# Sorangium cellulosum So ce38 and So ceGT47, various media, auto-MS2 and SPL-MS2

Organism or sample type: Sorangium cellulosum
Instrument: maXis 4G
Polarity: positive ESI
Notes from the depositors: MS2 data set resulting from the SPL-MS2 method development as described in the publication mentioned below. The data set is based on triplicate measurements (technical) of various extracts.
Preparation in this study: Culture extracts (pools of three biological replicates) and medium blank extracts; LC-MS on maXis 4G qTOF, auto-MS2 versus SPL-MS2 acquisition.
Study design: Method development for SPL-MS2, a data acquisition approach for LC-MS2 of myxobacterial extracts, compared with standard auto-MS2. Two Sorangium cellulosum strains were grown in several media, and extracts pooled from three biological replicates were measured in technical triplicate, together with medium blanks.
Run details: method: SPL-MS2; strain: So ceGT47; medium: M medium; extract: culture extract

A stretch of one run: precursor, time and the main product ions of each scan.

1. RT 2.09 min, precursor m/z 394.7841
379.695:100 185.166:90 286.187:62 175.119:55 323.842:55 230.114:46 198.123:42 226.119:41 303.214:39 213.161:37 344.154:36 240.134:35 380.195:34 328.112:32 379.203:32 258.109:32 370.689:31 345.140:30 388.206:29 327.166:28 355.159:26 327.131:26 241.081:24 323.174:21

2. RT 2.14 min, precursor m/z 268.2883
209.129:100 226.156:18 210.133:14 181.133:6 227.159:5

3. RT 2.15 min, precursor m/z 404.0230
402.208:100 226.119:83 185.165:64 393.697:58 355.163:57 314.190:50 300.826:45 297.168:32 230.114:32 175.120:31 390.207:31 385.191:31 198.123:30 345.140:30 213.088:29 329.671:28 338.180:28 216.099:27 258.109:25

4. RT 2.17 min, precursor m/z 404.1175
402.209:100 394.893:73 185.165:66 226.118:57 393.697:48 355.164:39 175.119:37 216.099:33 333.177:30 384.689:27 198.125:27 314.193:26 241.082:26 272.171:25 395.226:25 373.187:25 327.129:24 390.208:23 338.185:22 394.198:22 323.169:22 268.142:21

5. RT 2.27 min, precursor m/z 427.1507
185.165:100 226.119:90 402.211:50 229.130:47 309.182:44 343.208:36 373.698:35 230.113:34 355.166:32 345.141:31 198.121:31 327.130:30 368.203:30 389.168:29 356.858:29 246.157:29 351.185:27 279.158:26

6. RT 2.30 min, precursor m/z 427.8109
356.857:100 318.170:85 355.162:80 403.895:78 185.164:78 226.119:59 258.107:50 309.178:49 229.130:48 420.211:46 342.214:44 324.842:44 421.214:43 420.716:42 213.086:40 404.229:37 373.699:34

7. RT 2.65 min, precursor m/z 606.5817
557.310:100 557.811:41 597.772:24 524.195:18 598.273:18 357.222:16 558.313:15 562.256:14 400.268:14 412.491:14 500.768:13 527.293:13 548.799:12 521.793:11 549.740:10 474.244:10 513.272:9 558.816:9 409.889:9 587.328:8 504.738:8 570.765:8 598.770:8 410.227:8 344.945:8 330.200:8 464.769:8 460.236:7 426.247:7 549.302:7 412.738:7 339.187:7 506.227:7 475.243:6 504.769:6 548.265:6

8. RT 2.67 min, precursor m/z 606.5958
557.309:100 557.811:44 597.771:27 558.313:25 474.241:21 548.796:17 405.979:15 524.195:13 598.273:11 513.276:11 562.753:11 547.760:10 400.267:10 360.198:10 527.292:10 405.733:10 500.765:10 357.221:9 426.243:9 505.735:9 521.790:9 587.323:9 548.304:9 412.986:8 549.740:8 562.253:8 504.739:8 458.252:7 597.279:7 485.282:7 371.233:6 522.286:6 526.787:6 455.761:6 372.196:6 571.269:6

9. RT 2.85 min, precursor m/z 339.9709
303.145:100 320.171:45 304.146:17 261.122:12 321.174:11 244.095:10 225.171:10 185.103:8 286.118:7 292.176:7 253.166:6 315.177:5

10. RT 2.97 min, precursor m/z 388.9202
235.119:100 301.130:38 273.135:28 207.125:25 219.150:25 166.062:23 236.121:18 228.114:12 296.123:10 383.880:7 385.976:7 369.005:7 352.175:7 305.171:6 274.138:6 340.950:6 302.134:6 256.107:6 319.141:5 357.181:5

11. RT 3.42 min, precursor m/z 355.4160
312.167:100 329.193:95 226.119:40 209.092:23 215.114:21 175.120:21 330.194:20 243.146:20 197.129:19 313.171:16 269.161:16 169.135:14 232.140:12 157.133:11 311.172:11 172.108:8 327.189:8 325.185:8 226.155:8 342.213:7 184.109:7 225.135:7 190.121:7 295.139:7 287.172:6 301.188:6 170.136:6 185.129:6 335.703:6 229.151:6 208.107:5 210.094:5 286.168:5 254.153:5 227.123:5 283.183:5

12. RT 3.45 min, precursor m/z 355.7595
329.193:100 312.167:84 226.118:31 169.135:28 243.147:27 209.093:23 311.173:23 197.129:23 215.114:20 175.119:20 185.131:15 232.141:15 269.162:14 313.169:14 330.196:13 157.135:10 341.191:10 340.857:9 184.109:9 325.189:9 301.188:9 198.125:8 211.145:8 244.167:7 331.201:7 286.172:7

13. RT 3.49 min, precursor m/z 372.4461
244.166:100 331.198:56 245.168:15 226.155:13 187.107:12 300.191:12 211.145:10 332.201:9 201.124:9 341.184:9 366.244:8 185.092:8 213.159:6 227.139:6 362.188:5 282.181:5 159.115:4 185.164:4 227.159:4 314.167:4

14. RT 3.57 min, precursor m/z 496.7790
253.166:100 283.129:76 270.193:62 369.261:50 182.082:46 341.266:28 347.205:25 333.208:25 479.263:24 315.166:22 397.728:21 265.118:20 254.171:19 325.149:18 370.262:17 383.730:16 242.114:16 237.124:15 398.230:15 348.155:14 342.267:14 271.194:12 352.236:12 165.055:12 479.762:12 185.092:11 374.724:11 466.252:11 388.724:10 211.144:10 296.682:10 322.140:10 284.168:9 224.104:9 284.129:9 416.213:9

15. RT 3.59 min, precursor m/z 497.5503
253.167:100 270.193:55 283.129:55 441.951:52 182.082:46 442.285:45 369.260:45 341.266:37 397.730:25 479.261:22 348.156:21 333.208:18 352.233:18 479.761:16 347.207:16 265.119:16 383.732:15 315.167:15 242.114:15 254.171:14 325.150:14 398.230:12 271.195:11 370.264:11 165.055:11 374.727:11 185.093:11 263.179:10 284.132:10 237.124:9 416.213:9 466.253:8

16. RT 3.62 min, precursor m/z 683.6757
358.172:100 226.119:24 359.174:17 227.176:13 341.145:11 457.239:9 261.119:6 199.182:5 243.108:5 326.242:4 227.122:3 360.175:3 244.095:3 458.243:3 203.103:2 466.300:2

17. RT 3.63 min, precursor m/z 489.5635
253.166:100 369.261:56 270.193:45 283.129:42 182.081:26 341.265:25 339.210:23 389.732:21 348.154:18 299.171:15 352.235:15 471.263:15 442.285:15 441.950:14 375.733:13 381.224:13 452.256:12 265.119:12 226.120:11 400.219:11 452.507:11 284.131:11 322.140:10 347.199:9 325.211:9 254.168:9 370.264:8 376.235:8 471.764:8 271.194:8 390.235:8 366.730:8 237.124:8

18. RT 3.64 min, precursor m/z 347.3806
303.145:100 320.172:35 261.125:17 304.147:16 321.175:9 185.103:6 244.096:4 286.120:3 325.211:3 225.172:3 237.138:3 270.196:3 305.148:2 339.707:2 233.128:2

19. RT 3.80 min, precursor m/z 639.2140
407.265:100 536.307:76 582.287:75 582.790:74 185.129:73 573.775:65 258.109:57 260.196:55 518.260:53 546.771:53 538.255:53 243.110:50 242.150:47 412.146:47 625.310:46 157.134:45 501.233:45 587.278:44 369.140:42 429.172:41 630.819:40 311.169:40 356.193:39 328.196:39 373.219:36 518.758:34 283.104:33 498.182:33 559.289:32 629.824:32 621.803:32 574.273:32 466.154:31 483.183:30 260.133:30 405.177:30

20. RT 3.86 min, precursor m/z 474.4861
283.060:100 354.177:18 223.108:15 464.223:15 371.203:13 242.150:12 284.065:12 328.233:10 439.267:9 467.260:9 456.293:9 195.080:8 297.157:8 263.141:8 409.221:8 468.267:8 284.168:7 357.209:7 463.241:7 314.180:7 336.166:7 314.147:6 372.205:6 271.215:6 186.126:6 233.165:6 408.723:6 454.239:6 240.095:5 382.206:5 239.114:5 349.222:5 465.210:5 399.201:4 214.157:4 299.207:4

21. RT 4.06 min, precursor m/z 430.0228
253.167:100 270.193:50 341.266:31 426.280:28 352.239:21 369.261:18 385.221:18 392.465:16 257.156:16 215.140:15 254.170:14 257.178:14 271.177:13 295.189:13 421.241:13 318.147:13

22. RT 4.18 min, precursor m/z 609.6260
443.736:100 444.236:50 517.269:36 444.738:27 185.130:25 518.272:18 441.209:16 488.265:15 512.245:15 568.801:15 517.769:14 445.237:12 434.729:11 276.157:11 242.111:10 496.281:10 574.318:10 569.306:10 484.251:9 330.177:9 573.813:9 553.961:8 375.200:8 583.318:8 287.176:7 537.295:7 354.214:7 287.135:7 547.302:6 525.293:6 313.151:6 508.292:6 574.822:6 442.209:6 258.146:6 375.223:6

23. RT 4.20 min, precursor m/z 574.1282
358.172:100 379.208:70 308.172:67 341.146:54 261.120:34 212.103:25 351.212:20 359.176:18 244.093:17 309.175:15 342.148:14 380.210:14 324.119:13 298.176:13 476.262:12 296.124:12 209.104:12 213.087:11 227.067:10 281.180:10 280.171:10 226.084:8 229.129:7 381.235:7 230.115:7 266.126:7 211.145:7 369.215:7 352.217:7 202.082:7 447.270:6 184.111:6 471.254:6 411.259:6 448.266:6 561.350:6

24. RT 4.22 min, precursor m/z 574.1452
358.172:100 379.208:91 308.172:88 341.145:64 261.120:45 244.093:32 212.104:31 359.173:29 351.213:27 298.177:20 338.692:19 488.264:19 266.125:18 380.212:18 309.176:18 476.262:17 313.152:16 324.119:16 411.260:15 477.262:14 446.267:14 280.168:13 230.113:13 381.217:12 561.352:12 227.065:12 209.102:11 466.243:11 536.268:11 342.147:10 395.236:10 538.960:10 481.249:9 294.119:9 360.179:9 425.742:9

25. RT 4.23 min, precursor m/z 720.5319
249.160:100 277.155:58 582.289:27 639.328:15 250.164:14 638.833:14 348.194:14 536.301:13 712.352:13 260.196:12 582.788:12 562.767:11 243.110:11 278.158:11 199.144:9 619.308:9 630.312:9 619.814:9 500.210:9 664.367:9 461.239:8 573.776:8 329.147:7 407.266:7 483.182:7 300.132:7 371.169:7 583.286:6 563.767:6 563.267:6 538.257:6 647.298:6 519.258:6 630.820:6 537.317:5 518.294:5

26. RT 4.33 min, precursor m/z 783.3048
358.172:100 326.244:22 359.175:18 226.119:14 227.176:13 457.240:9 341.145:7 425.311:6 261.119:4 327.247:3 397.317:3 360.177:3

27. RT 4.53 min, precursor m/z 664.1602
607.295:100 607.797:54 227.102:40 608.299:38 356.144:38 598.292:33 518.233:29 524.276:28 478.268:26 211.144:25 598.784:25 535.275:24 417.212:22 455.213:21 468.235:20 437.745:19 459.233:18 625.997:18 467.734:18 625.667:18 518.951:16 474.253:16 507.290:16 199.109:15 519.284:15 599.288:15 519.617:14 568.296:14 280.129:14 527.773:13 228.106:13 259.093:13 358.159:13 564.305:13 589.297:13 627.364:13

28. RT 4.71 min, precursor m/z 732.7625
569.777:100 570.279:64 213.161:46 626.320:44 626.820:28 570.781:20 627.321:13 185.165:12 326.244:12 561.266:11 326.183:11 700.327:11 325.187:11 471.716:9 214.163:8 585.298:8 627.820:7 617.808:6 427.230:6 310.212:6 514.260:6 571.281:6 211.146:6 197.129:5 586.301:4 560.776:4 554.260:4 561.765:4 618.312:3 723.890:3 562.263:3 597.300:3 358.132:3 269.160:3 567.284:3 423.295:3

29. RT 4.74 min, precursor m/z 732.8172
569.779:100 570.278:84 626.320:56 626.820:55 213.159:40 456.287:32 570.778:31 408.213:22 185.166:15 325.187:14 585.298:14 456.790:12 627.322:12 326.243:11 700.327:10 514.258:9 723.880:9 326.181:8 561.767:8 682.352:8 687.364:8 508.274:8 269.161:8 459.772:8 615.950:8 632.338:7 197.130:7 409.217:7 496.275:7 646.825:7 687.883:7 511.511:7 729.374:7 617.805:6 618.811:6 561.268:6

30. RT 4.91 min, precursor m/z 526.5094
227.103:100 417.224:92 374.171:71 347.192:50 417.725:49 191.118:31 311.173:29 277.118:28 226.120:23 487.254:23 243.146:23 185.129:21 199.108:21 294.156:20 375.174:17 242.187:17 219.113:16 201.088:16 460.273:15 372.701:15 249.123:15 197.129:15 169.134:15 500.600:15 209.092:15 418.227:14 228.105:14 500.266:14 518.295:14 373.200:13 441.225:11 459.260:10

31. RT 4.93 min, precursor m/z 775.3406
312.229:100 213.160:70 562.770:66 563.270:38 619.312:30 313.231:20 619.813:19 425.312:15 563.773:13 571.282:12 325.187:11 397.316:11 185.165:11 214.163:10 686.310:9 554.256:7 620.316:7 197.128:6 426.315:6 267.207:6 668.846:5 564.272:5 326.183:5 610.797:5 409.279:5 669.347:4 156.078:4 572.284:4 620.814:4 398.318:4 417.220:4 427.228:4 554.758:4 310.215:4 464.710:3 326.242:3

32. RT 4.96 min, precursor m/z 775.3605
312.228:100 562.770:65 213.160:64 526.277:63 563.268:40 526.778:29 619.810:22 619.312:22 517.282:20 563.770:19 313.231:18 620.311:18 425.312:17 500.263:13 527.278:12 571.284:11 185.165:11 686.310:10 541.306:10 489.768:10 525.627:9 214.163:8 516.950:8 548.292:8 548.629:7 659.665:7 397.319:7 594.989:7 637.842:7 656.596:7 656.845:7 659.327:7 668.842:7 542.536:7 500.602:7 590.824:7

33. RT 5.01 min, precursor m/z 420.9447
227.176:100 298.213:95 199.181:62 238.119:36 256.130:35 327.202:21 228.180:18 355.198:17 341.218:16 369.211:16 299.215:15 199.109:14 397.282:14 369.285:11 181.098:11 289.189:9 327.167:9 370.216:9 284.197:9 328.206:7 239.121:7 171.113:6 200.185:6 257.133:6 185.130:5 289.691:5 370.292:5 252.134:5 229.181:5 351.201:5 211.143:5 239.177:5 310.214:5 254.150:5 230.150:4 240.132:4

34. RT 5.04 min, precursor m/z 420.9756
227.176:100 298.212:95 199.181:54 256.130:50 238.120:43 299.216:18 397.279:18 327.202:17 199.108:17 355.198:16 228.179:15 181.097:15 369.285:12 239.123:11 341.217:11 369.212:11 284.197:9 211.181:7 289.189:7 239.177:7 200.185:7 351.203:7 370.218:6 171.113:6 185.128:5 342.220:5 328.204:5 257.133:5 289.690:5 310.215:5 395.267:5

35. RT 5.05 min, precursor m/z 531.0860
421.706:100 227.113:64 422.207:46 374.171:30 356.156:25 191.118:23 375.175:17 267.109:16 199.107:16 338.145:15 422.707:14 219.114:14 469.238:14 377.183:11 470.241:10 499.264:9 487.257:9 380.193:8 249.124:8 249.101:7 339.148:7 233.165:7 278.122:7 192.119:7 357.160:6 228.106:6 527.263:6 377.684:6 228.118:6 391.202:5 244.131:5 277.118:5 363.190:5 261.156:5 457.224:5 503.216:5

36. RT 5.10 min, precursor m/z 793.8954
283.144:100 311.139:94 638.827:28 424.223:28 639.332:25 793.895:23 407.265:15 284.147:14 425.228:13 312.144:12 495.260:11 536.309:11 639.834:10 720.360:10 260.198:10 546.768:8 664.364:8 785.383:8 720.861:7 785.876:7 582.794:7 249.161:7 301.128:7 630.318:7 630.814:6 721.368:6 518.290:6 253.118:6 258.108:5 496.271:5 631.324:5 500.211:5 771.376:5 537.303:5 468.269:5 348.193:4

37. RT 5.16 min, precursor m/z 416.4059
278.139:100 274.108:76 296.150:48 243.102:44 215.107:43 261.113:35 292.119:27 194.118:27 279.142:21 275.111:19 205.086:18 187.112:15 256.096:15 172.097:15 260.127:14 314.140:12 297.154:11 279.124:10 204.102:9 262.116:8 177.092:8 244.105:8 216.110:7 208.097:5 257.100:5 380.150:5 176.106:4 168.027:4 206.092:4

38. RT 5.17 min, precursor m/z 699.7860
607.295:100 607.798:61 608.298:18 356.144:17 227.103:15 467.735:15 536.275:15 455.214:12 541.267:9 541.770:8 598.785:8 599.286:8 518.234:8 199.108:7 609.807:7 608.801:7 646.293:7 458.730:6 536.776:6 568.297:6 598.289:6 239.113:6 468.237:6 417.211:6 280.129:5 500.223:5 445.717:5 599.789:5 532.762:4 266.125:4 527.268:4 519.238:4 417.711:4 610.309:4 427.217:3 185.128:3

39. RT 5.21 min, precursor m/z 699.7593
607.296:100 607.796:87 320.112:77 356.144:45 608.299:33 536.274:24 352.137:23 227.101:18 467.734:17 455.212:15 598.291:15 321.115:15 302.104:15 598.784:15 599.289:15 541.267:14 646.293:13 536.776:12 459.232:10 229.155:10 516.288:9 199.108:9 458.729:8 194.081:8 527.772:8 417.208:8 608.798:8 518.235:8 610.309:8 274.109:7 540.269:7 281.130:7 549.772:7 259.096:7 221.127:7 382.189:7

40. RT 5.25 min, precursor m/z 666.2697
500.276:100 500.779:52 573.811:48 574.312:39 558.542:18 185.129:16 332.197:15 260.197:14 501.277:14 512.245:13 441.208:11 558.292:11 240.135:10 574.814:10 558.794:10 484.251:9 559.041:9 313.153:9 493.787:8 552.312:8 271.138:8 525.293:7 553.307:7 611.311:7 513.273:7 559.343:7 516.030:7 415.194:6 488.306:6 514.257:6 443.738:6 406.175:6 634.341:6 183.148:6 358.168:5 612.320:5
